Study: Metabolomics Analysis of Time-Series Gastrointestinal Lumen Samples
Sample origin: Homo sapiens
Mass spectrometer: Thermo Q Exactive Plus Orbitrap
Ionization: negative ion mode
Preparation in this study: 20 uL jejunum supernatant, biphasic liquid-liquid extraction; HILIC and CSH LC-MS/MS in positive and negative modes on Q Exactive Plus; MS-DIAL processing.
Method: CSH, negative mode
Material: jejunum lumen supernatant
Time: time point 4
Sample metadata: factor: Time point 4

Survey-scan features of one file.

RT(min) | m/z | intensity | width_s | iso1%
12.06 | 482.3317 | 1.7e5 | 4 | -
12.06 | 620.4626 | 1.4e5 | 11 | -
12.06 | 1075.8454 | 8.4e4 | 14 | -
12.06 | 391.1480 | 8.4e4 | 10 | -
12.06 | 375.1779 | 7.7e4 | 8 | -
12.06 | 468.9688 | 7.6e4 | 5 | -
12.06 | 221.1537 | 7.0e4 | 4 | -
12.06 | 341.1266 | 1.4e5 | 14 | -
12.07 | 225.1097 | 2.2e5 | 5 | -
12.07 | 213.0217 | 1.7e5 | 9 | -
12.07 | 326.1867 | 1.4e5 | 9 | -
12.07 | 403.3059 | 7.5e4 | 3 | -
12.08 | 304.2070 | 1.2e5 | 7 | -
12.09 | 212.0960 | 2.1e5 | 10 | -
12.09 | 132.0551 | 7.3e4 | 7 | -
12.09 | 508.9835 | 6.1e4 | 3 | -
12.10 | 158.1253 | 6.9e4 | 9 | -
12.10 | 184.0965 | 6.8e4 | 4 | -
12.10 | 316.9832 | 6.6e4 | 3 | -
12.11 | 458.9396 | 7.8e4 | 3 | -
12.11 | 140.9860 | 2.0e5 | 4 | -
12.11 | 334.1058 | 5.8e4 | 4 | -
12.12 | 370.2428 | 3.3e5 | 15 | -
12.12 | 137.0260 | 1.5e5 | 9 | -
12.12 | 508.3747 | 1.4e5 | 10 | -
12.12 | 115.0749 | 1.3e5 | 3 | -
12.12 | 391.3171 | 1.0e5 | 2 | -
12.13 | 135.0342 | 2.5e5 | 5 | -
12.13 | 1074.8458 | 2.2e5 | 4 | -
12.13 | 212.0517 | 1.9e5 | 6 | -
12.13 | 171.0186 | 7.4e4 | 8 | -
12.14 | 213.0194 | 1.7e5 | 5 | -
12.14 | 1013.8223 | 1.5e5 | 7 | -
12.14 | 226.0535 | 1.2e5 | 17 | -
12.14 | 312.1712 | 6.6e4 | 6 | -
12.15 | 1073.8437 | 2.4e5 | 3 | -
12.15 | 1056.8732 | 2.3e5 | 5 | 78
12.15 | 192.9572 | 1.5e5 | 5 | -
12.15 | 339.1989 | 1.3e5 | 6 | -
12.15 | 395.2896 | 6.9e4 | 2 | -
12.15 | 240.1048 | 6.7e4 | 14 | -
12.15 | 578.4146 | 6.4e4 | 5 | -
12.15 | 533.4049 | 5.7e4 | 7 | -
12.17 | 239.1261 | 1.1e5 | 13 | -
12.17 | 324.9208 | 6.7e4 | 5 | -
12.17 | 537.0157 | 6.1e4 | 3 | -
12.17 | 211.2268 | 1.9e5 | 3 | -
12.17 | 441.2793 | 1.3e5 | 7 | -
12.17 | 371.2354 | 1.2e5 | 6 | -
12.17 | 433.3511 | 7.6e4 | 5 | -
12.18 | 135.0437 | 6.1e4 | 3 | -
12.19 | 215.0670 | 7.7e4 | 6 | -
12.19 | 391.4283 | 6.2e4 | 7 | -
12.20 | 200.1278 | 5.9e4 | 6 | -
12.21 | 1115.8904 | 4.3e5 | 7 | 94
12.21 | 1055.8696 | 2.7e5 | 6 | -
12.21 | 820.6408 | 7.2e4 | 5 | -
12.21 | 204.9395 | 6.5e4 | 6 | -
12.21 | 410.2928 | 6.0e4 | 6 | -
12.23 | 135.0343 | 2.4e5 | 6 | -
12.23 | 141.0089 | 1.9e5 | 8 | -
12.23 | 146.0233 | 1.3e5 | 7 | -
12.23 | 286.0354 | 6.5e4 | 5 | -
12.24 | 151.0385 | 1.6e5 | 2 | -
12.24 | 394.2615 | 1.4e5 | 4 | -
12.24 | 354.2639 | 1.3e5 | 7 | -
12.24 | 185.1169 | 1.2e5 | 2 | -
12.24 | 146.9643 | 5.8e4 | 6 | -
12.24 | 212.0517 | 2.0e5 | 3 | -
12.24 | 198.9742 | 1.8e5 | 5 | -
12.24 | 423.2752 | 1.1e5 | 2 | -
12.24 | 197.0421 | 6.5e4 | 15 | -
12.24 | 123.0072 | 6.3e4 | 14 | -
12.25 | 236.1042 | 6.8e4 | 7 | -
12.25 | 292.1909 | 6.4e4 | 8 | -
12.26 | 226.1439 | 6.5e4 | 8 | -
12.27 | 211.2264 | 3.0e5 | 5 | -
12.27 | 212.9263 | 3.0e5 | 7 | -
12.27 | 135.0344 | 2.5e5 | 10 | -
12.27 | 215.0808 | 9.9e4 | 7 | -
12.27 | 409.3043 | 6.4e4 | 4 | -
12.28 | 171.1377 | 3.3e5 | 38 | -
12.28 | 252.9463 | 1.1e5 | 9 | -
12.30 | 129.0906 | 3.1e5 | 38 | -
12.30 | 334.1057 | 6.2e4 | 8 | -
12.30 | 187.0962 | 6.2e4 | 4 | -
12.31 | 225.1097 | 2.7e5 | 26 | -
12.31 | 332.2355 | 1.3e5 | 11 | -
12.31 | 350.9622 | 6.3e4 | 6 | -
12.31 | 337.2351 | 2.9e5 | 22 | -
12.31 | 435.3403 | 2.0e5 | 2 | -
12.31 | 297.2424 | 1.2e5 | 9 | -
12.31 | 369.2509 | 6.2e4 | 3 | -
12.31 | 388.2694 | 6.0e4 | 15 | -
12.31 | 309.1705 | 5.9e4 | 6 | -
12.32 | 241.2163 | 6.1e4 | 6 | -
12.32 | 201.0243 | 6.0e4 | 4 | -
12.33 | 283.2545 | 6.2e4 | 4 | -
12.34 | 141.0087 | 1.6e5 | 7 | -
12.34 | 326.1866 | 1.4e5 | 7 | -
